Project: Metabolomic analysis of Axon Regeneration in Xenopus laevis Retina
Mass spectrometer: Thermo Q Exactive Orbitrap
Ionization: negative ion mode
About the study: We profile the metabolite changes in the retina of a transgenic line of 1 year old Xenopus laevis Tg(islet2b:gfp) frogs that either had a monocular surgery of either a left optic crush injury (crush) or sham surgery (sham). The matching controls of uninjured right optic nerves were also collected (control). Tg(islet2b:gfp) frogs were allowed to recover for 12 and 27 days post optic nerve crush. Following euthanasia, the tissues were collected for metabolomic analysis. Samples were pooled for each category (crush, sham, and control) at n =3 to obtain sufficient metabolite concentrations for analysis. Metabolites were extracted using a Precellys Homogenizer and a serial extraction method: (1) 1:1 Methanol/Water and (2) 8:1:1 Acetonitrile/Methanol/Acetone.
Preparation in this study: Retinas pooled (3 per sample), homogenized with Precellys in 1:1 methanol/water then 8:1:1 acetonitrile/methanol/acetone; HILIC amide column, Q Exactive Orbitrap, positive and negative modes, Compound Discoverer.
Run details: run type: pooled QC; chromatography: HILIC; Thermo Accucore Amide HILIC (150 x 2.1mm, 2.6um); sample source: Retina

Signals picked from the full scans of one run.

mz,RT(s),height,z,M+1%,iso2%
162.9019,288,1.7e4,-,-,-
195.7835,288,1.6e4,-,-,-
409.1913,288,1.3e4,-,-,-
181.8382,288,1.3e4,-,-,-
94.9238,288,1.2e4,-,-,-
96.9588,288,1.2e4,-,-,-
318.0871,288,1.1e4,-,-,-
135.0189,288,1.1e4,-,-,-
447.6725,288,1.0e4,-,-,-
87.7184,288,8.0e3,-,-,-
195.8216,288,7.8e3,-,-,-
87.7209,288,7.4e3,-,-,-
199.7758,288,7.2e3,-,-,-
188.9710,288,6.8e3,-,-,-
602.3018,288,6.7e3,-,-,-
173.8672,288,6.5e3,-,-,-
131.0352,288,5.2e3,-,-,-
192.9282,289,1.0e4,-,-,-
105.0180,292,3.0e4,-,-,-
160.8377,292,2.1e4,-,-,-
162.8353,292,2.0e4,-,-,-
159.8684,292,1.4e4,-,-,-
270.0650,292,5.5e3,-,-,-
193.8729,292,3.8e3,-,-,-
87.7238,293,7.8e3,-,-,-
167.8358,293,7.0e3,-,-,-
197.8028,294,8.4e4,-,-,-
84.9498,294,4.5e4,-,-,-
465.7184,294,2.0e4,-,-,-
172.0838,294,1.6e4,-,-,-
209.0037,294,6.0e3,-,-,-
416.6083,294,5.8e3,-,-,-
419.6409,294,4.5e3,-,-,-
130.9823,294,4.1e3,-,-,-
186.1029,295,6.1e4,-,-,-
197.8120,295,5.8e4,-,-,-
413.6498,295,5.5e4,-,-,-
138.8590,295,5.1e4,-,-,-
437.6871,295,4.6e4,-,-,-
467.7153,295,3.9e4,-,-,-
411.6527,295,3.8e4,-,-,-
173.0842,295,3.2e4,-,-,-
471.7094,295,3.0e4,-,-,-
187.8602,295,1.9e4,-,-,-
417.6440,295,1.3e4,-,-,-
244.0955,295,7.2e3,-,-,-
245.9885,295,4.1e3,-,-,-
224.9825,295,4.0e3,-,-,-
197.8149,296,1.5e4,-,-,-
195.8183,296,1.4e4,-,-,-
162.8416,296,1.2e4,-,-,-
285.9085,296,5.4e3,-,-,-
424.2101,296,4.1e3,-,-,-
197.8031,297,5.7e4,-,-,-
195.8152,297,4.0e4,-,-,-
166.8326,297,3.7e4,-,-,-
119.9458,297,6.2e3,-,-,-
384.9353,297,5.0e3,-,-,-
181.8379,297,4.8e3,-,-,-
789.4961,297,4.5e3,-,-,-
170.9433,297,4.5e3,-,-,-
194.9142,297,4.0e3,-,-,-
155.8731,298,7.8e4,-,-,-
415.6469,298,3.2e4,-,-,-
197.8134,298,3.0e4,-,-,-
445.6752,298,2.5e4,-,-,-
195.8167,298,2.2e4,-,-,-
199.8110,298,1.2e4,-,-,-
197.8363,298,1.0e4,-,-,-
172.0923,298,8.8e3,-,-,-
118.0035,298,8.7e3,-,-,-
452.6794,298,8.4e3,-,-,-
454.6764,298,8.1e3,-,-,-
418.6052,298,7.8e3,-,-,-
239.7600,298,4.4e3,-,-,-
243.7549,298,4.4e3,-,-,-
594.3220,298,4.0e3,-,-,-
189.8573,299,1.3e4,-,-,-
387.0779,299,4.1e3,-,-,-
195.8060,300,5.7e4,-,-,-
199.7995,300,2.1e4,-,-,-
177.8647,300,7.2e3,-,-,-
197.8166,300,5.7e3,-,-,-
420.6022,300,5.3e3,-,-,-
195.8060,301,2.7e4,-,-,-
132.8688,301,1.0e4,-,-,-
181.8382,301,7.1e3,-,-,-
265.1478,301,4.1e3,-,-,-
789.4470,301,3.7e3,-,-,-
138.8590,303,3.9e4,-,-,-
195.8221,303,4.4e3,-,-,-
199.7756,303,3.9e3,-,-,-
162.8422,305,7.7e3,-,-,-
254.1063,305,4.3e3,-,-,-
197.7800,306,4.8e3,-,-,-
187.8603,307,1.9e4,-,-,-
161.8414,308,8.1e4,-,-,-
163.8385,308,4.3e4,-,-,-
157.8715,308,2.2e4,-,-,-
179.8411,308,2.1e4,-,-,-
92.9268,308,1.9e4,-,-,-
102.9556,308,1.9e4,-,-,-
94.9238,308,1.3e4,-,-,-
156.0558,308,7.4e3,-,-,-
158.8458,310,8.5e4,-,-,-
208.9340,310,1.6e4,-,-,-
210.9311,310,5.3e3,-,-,-
195.8380,310,4.0e3,-,-,-
87.7226,310,3.9e3,-,-,-
87.7216,310,3.7e3,-,-,-
434.5792,311,7.7e3,-,-,-
169.8327,311,4.9e3,-,-,-
160.8426,313,5.1e4,-,-,-
110.8977,313,1.3e4,-,-,-
108.9007,313,1.3e4,-,-,-
159.8684,313,7.0e3,-,-,-
172.8670,315,6.7e4,-,-,-
82.9528,315,5.5e4,-,-,-
190.9277,315,2.9e4,-,-,-
184.8858,315,1.3e4,-,-,-
174.8640,315,9.7e3,-,-,-
168.8746,315,7.7e3,-,-,-
120.9277,315,3.7e3,-,-,-
123.9009,316,8.5e4,-,-,-
118.9296,316,5.2e4,-,-,-
138.8590,316,4.3e4,-,-,-
223.7981,316,2.3e4,1,23,59
173.0842,316,1.7e4,-,-,-
120.9266,316,1.6e4,-,-,-
159.8684,316,1.6e4,-,-,-
126.8799,316,1.4e4,-,-,-
212.9204,316,1.1e4,-,-,-
182.0218,316,9.7e3,-,-,-
391.1890,316,6.7e3,-,-,-
202.8915,316,6.4e3,-,-,-
186.8828,316,5.5e3,-,-,-
282.0377,316,4.8e3,-,-,-
201.1220,316,4.6e3,-,-,-
194.9146,316,4.2e3,-,-,-
186.9174,316,3.8e3,-,-,-
140.9850,316,3.7e3,-,-,-
192.8626,316,3.6e3,-,-,-
110.8978,317,1.7e4,-,-,-
244.0955,317,1.3e4,-,-,-
272.0089,317,9.2e3,-,-,-
246.0926,317,4.0e3,-,-,-
218.9629,319,7.3e3,-,-,-
254.1244,319,3.6e3,-,-,-
215.0322,321,1.5e4,-,-,-
217.0292,321,5.6e3,-,-,-
82.9528,323,3.0e4,-,-,-
138.8590,323,2.4e4,-,-,-
186.1029,323,1.6e4,-,-,-
159.8684,323,1.3e4,-,-,-
173.0842,323,8.7e3,-,-,-
293.0490,323,4.7e3,-,-,-
129.9746,323,4.5e3,-,-,-
123.9009,326,5.1e4,-,-,-
155.8731,329,6.0e4,-,-,-
221.8000,329,2.7e4,-,-,-
166.8322,329,6.7e3,-,-,-
162.8381,330,8.4e4,1,6,77
123.9009,330,6.6e4,-,-,-
105.0180,332,1.7e4,-,-,-
217.0293,334,8.0e3,-,-,-
223.0495,334,6.7e3,-,-,-
89.0231,334,5.7e3,-,-,-
124.0062,335,4.6e4,1,3,5
221.0524,335,2.6e4,-,-,-
180.9722,335,2.5e4,-,-,-
102.9555,335,1.5e4,-,-,-
231.0813,335,1.5e4,-,-,-
225.0611,335,1.2e4,-,-,-
248.9602,335,1.1e4,-,-,-
196.9463,335,9.1e3,-,-,-
170.9433,335,6.9e3,-,-,-
264.9343,335,6.6e3,-,-,-
104.9526,335,5.5e3,-,-,-
127.0001,335,4.7e3,-,-,-
137.0081,335,4.5e3,-,-,-
191.9941,335,4.5e3,-,-,-
238.9313,335,4.2e3,-,-,-
185.0755,335,3.7e3,-,-,-
132.8667,340,2.8e4,-,-,-
180.9722,341,3.6e4,-,-,-
128.9584,341,2.4e4,-,-,-
105.0180,341,1.5e4,-,-,-
92.0057,341,7.2e3,-,-,-
191.9941,341,6.7e3,-,-,-
160.8411,341,6.0e3,-,-,-
104.9525,341,5.3e3,-,-,-
102.9555,342,1.7e4,-,-,-
105.0181,342,1.4e4,-,-,-
196.9463,342,1.0e4,-,-,-
82.9706,342,7.5e3,-,-,-
170.9433,342,7.1e3,-,-,-
264.9343,342,5.9e3,-,-,-
238.9314,342,5.6e3,-,-,-
180.9722,347,5.8e4,-,-,-
248.9602,347,2.9e4,-,-,-
128.9584,347,2.7e4,-,-,-
170.9433,347,1.2e4,-,-,-
316.9477,347,9.6e3,-,-,-
137.0080,347,9.6e3,-,-,-
238.9314,347,9.1e3,-,-,-
160.8411,347,8.1e3,-,-,-
127.0001,347,7.8e3,-,-,-
190.9277,347,7.5e3,-,-,-
191.9941,347,6.8e3,-,-,-
162.8381,347,6.7e3,-,-,-
332.9220,347,5.4e3,-,-,-
384.9355,347,5.3e3,-,-,-
262.9761,347,3.8e3,-,-,-
330.9637,347,3.7e3,-,-,-
82.9705,354,6.7e3,-,-,-
80.9735,355,2.5e4,-,-,-
92.0057,355,7.7e3,-,-,-
104.9526,355,7.7e3,-,-,-
218.0930,355,4.0e3,-,-,-
180.9722,356,4.4e4,-,-,-
102.9555,356,2.0e4,-,-,-
196.9463,356,9.1e3,-,-,-
129.9746,356,4.7e3,-,-,-
93.0066,356,4.5e3,-,-,-
89.0231,356,4.2e3,-,-,-
172.9404,356,3.7e3,-,-,-
132.8667,362,7.9e3,-,-,-
127.0001,362,6.5e3,-,-,-
221.0525,362,6.0e3,-,-,-
225.0611,362,4.5e3,-,-,-
231.0814,362,4.2e3,-,-,-
384.9354,362,4.2e3,-,-,-
132.8667,366,4.9e3,-,-,-
105.0180,371,5.3e3,-,-,-
82.9705,372,6.5e3,-,-,-
162.8381,374,2.1e4,-,-,-
160.8410,374,2.1e4,-,-,-
164.8352,374,6.3e3,-,-,-
134.8637,374,5.3e3,-,-,-
80.9735,383,2.2e4,-,-,-
82.9705,383,7.5e3,-,-,-
105.0180,383,6.1e3,-,-,-
162.8381,385,4.0e4,-,-,-
164.8352,385,1.1e4,-,-,-
128.9584,385,1.1e4,-,-,-
170.8699,385,9.8e3,-,-,-
134.8649,385,6.5e3,-,-,-
137.0080,385,5.6e3,-,-,-
136.8620,385,3.9e3,-,-,-
80.9735,389,5.3e4,-,-,-
105.0181,389,2.2e4,-,-,-
92.0057,389,1.2e4,-,-,-
82.9528,389,7.2e3,-,-,-
104.9526,389,7.0e3,-,-,-
89.0231,389,6.9e3,-,-,-
92.9267,389,6.6e3,-,-,-
218.0930,389,5.2e3,-,-,-
93.0066,389,5.0e3,-,-,-
158.9901,389,4.6e3,-,-,-
235.0833,389,3.8e3,-,-,-
107.9926,389,3.6e3,-,-,-
162.8381,390,8.3e4,-,-,-
180.9722,390,6.4e4,1,3,-
172.0871,390,4.8e4,1,10,-
248.9602,390,2.9e4,-,-,-
132.8667,390,2.8e4,-,-,-
164.8352,390,2.7e4,-,-,-
190.9277,390,2.4e4,-,-,-
170.8699,390,1.9e4,-,-,-
128.9584,390,1.8e4,-,-,-
208.0641,390,1.8e4,-,-,-
134.8638,390,1.7e4,-,-,-
170.9433,390,1.6e4,-,-,-
238.9313,390,1.2e4,-,-,-
172.8670,390,1.2e4,-,-,-
316.9477,390,1.1e4,-,-,-
189.9308,390,1.0e4,-,-,-
180.8988,390,1.0e4,-,-,-
134.8649,390,1.0e4,-,-,-
127.0001,390,9.8e3,-,-,-
124.0062,390,9.1e3,-,-,-
129.9746,390,7.9e3,-,-,-
136.8620,390,7.6e3,-,-,-
258.9157,390,7.2e3,-,-,-
137.0080,390,6.7e3,-,-,-
196.9463,390,6.2e3,-,-,-
204.9435,390,6.0e3,-,-,-
210.0612,390,5.7e3,-,-,-
228.9025,390,5.7e3,-,-,-
221.0524,390,5.3e3,-,-,-
248.8868,390,5.2e3,-,-,-
306.9191,390,5.2e3,-,-,-
158.8457,390,5.1e3,-,-,-
215.0323,390,5.1e3,-,-,-
174.9552,390,5.1e3,-,-,-
384.9354,390,4.8e3,-,-,-
264.9343,390,4.8e3,-,-,-
172.9404,390,4.5e3,-,-,-
257.9188,390,4.5e3,-,-,-
240.9285,390,4.3e3,-,-,-
326.9033,390,4.2e3,-,-,-
146.9375,390,4.1e3,-,-,-
158.9776,390,4.0e3,-,-,-
126.8798,390,3.9e3,-,-,-
230.8996,390,3.9e3,-,-,-
157.0108,390,3.9e3,-,-,-
332.9219,390,3.8e3,-,-,-
160.9145,390,3.8e3,-,-,-
208.9340,390,3.7e3,-,-,-
296.8902,390,3.7e3,-,-,-
80.9735,393,4.9e4,-,-,-
82.9706,393,2.0e4,-,-,-
92.0057,393,1.6e4,-,-,-
82.9528,393,9.3e3,-,-,-
89.0231,393,7.7e3,-,-,-
94.9238,393,3.9e3,-,-,-
160.8411,395,5.3e4,-,-,-
134.8636,409,8.0e3,-,-,-
160.8411,410,7.4e4,1,3,99
180.9722,410,4.1e4,1,3,-
172.0871,410,3.1e4,1,12,-
132.8667,410,2.2e4,-,-,-
190.9277,410,1.8e4,-,-,-
170.8699,410,1.2e4,-,-,-
128.9584,410,1.2e4,-,-,-
258.9158,410,7.3e3,-,-,-
172.8670,410,7.2e3,-,-,-
238.9314,410,7.1e3,-,-,-
158.8457,410,6.1e3,-,-,-
136.8620,410,6.1e3,-,-,-
129.9746,410,6.0e3,-,-,-
137.0080,410,5.8e3,-,-,-
124.0062,410,5.3e3,-,-,-
384.9354,410,4.4e3,-,-,-
215.0323,410,3.9e3,-,-,-
204.9435,410,3.6e3,-,-,-
80.9735,411,2.2e4,-,-,-
248.9602,411,1.8e4,-,-,-
170.9433,411,1.0e4,-,-,-
316.9477,411,7.0e3,-,-,-
105.0180,411,6.6e3,-,-,-
189.9308,411,6.3e3,-,-,-
127.0001,411,5.9e3,-,-,-
104.9526,411,4.1e3,-,-,-
196.9463,411,3.7e3,-,-,-
146.9375,412,3.8e3,-,-,-
91.0023,421,3.3e4,-,-,-
132.8667,421,1.3e4,-,-,-
92.9267,422,3.9e3,-,-,-
160.8411,423,5.0e4,-,-,-
80.9735,423,4.6e4,-,-,-
102.9556,423,2.3e4,-,-,-
132.8667,423,1.7e4,-,-,-
82.9706,423,1.5e4,-,-,-
105.0181,423,1.4e4,-,-,-
92.0057,423,1.3e4,-,-,-
82.9528,423,9.7e3,-,-,-
89.0231,423,3.9e3,-,-,-
134.8638,427,1.0e4,-,-,-
132.8667,428,1.1e4,-,-,-
80.9735,429,2.2e4,-,-,-
160.8411,432,8.4e4,1,2,94
172.0871,432,3.2e4,1,12,-
80.9735,432,2.9e4,-,-,-
164.8352,432,2.5e4,-,-,-
102.9555,432,1.9e4,-,-,-
134.8638,432,1.6e4,-,-,-
190.9277,432,1.6e4,-,-,-
170.8699,432,1.4e4,-,-,-
105.0181,432,1.3e4,-,-,-
82.9706,432,1.1e4,-,-,-
128.9584,432,1.1e4,-,-,-
170.9434,432,9.3e3,-,-,-
136.8620,432,8.3e3,-,-,-
172.8670,432,7.8e3,-,-,-
238.9314,432,7.7e3,-,-,-
92.0057,432,7.5e3,-,-,-
316.9478,432,7.0e3,-,-,-
180.8988,432,7.0e3,-,-,-
104.9526,432,6.7e3,-,-,-
158.8456,432,6.4e3,-,-,-
82.9528,432,5.3e3,-,-,-
189.9308,432,5.2e3,-,-,-
210.0612,432,4.9e3,-,-,-
174.9552,432,4.5e3,-,-,-
127.0001,432,4.0e3,-,-,-
264.9344,432,4.0e3,-,-,-
92.9267,432,3.9e3,-,-,-
196.9463,432,3.8e3,-,-,-
172.9404,432,3.8e3,-,-,-
134.8637,435,5.1e3,-,-,-
190.9277,443,1.1e4,-,-,-
104.9526,443,5.9e3,-,-,-
82.9528,443,5.6e3,-,-,-
89.0231,443,3.7e3,-,-,-
80.9735,444,3.0e4,-,-,-
164.8352,444,1.5e4,-,-,-
92.9267,444,3.8e3,-,-,-
134.8649,447,1.1e4,-,-,-
172.8670,447,9.5e3,-,-,-
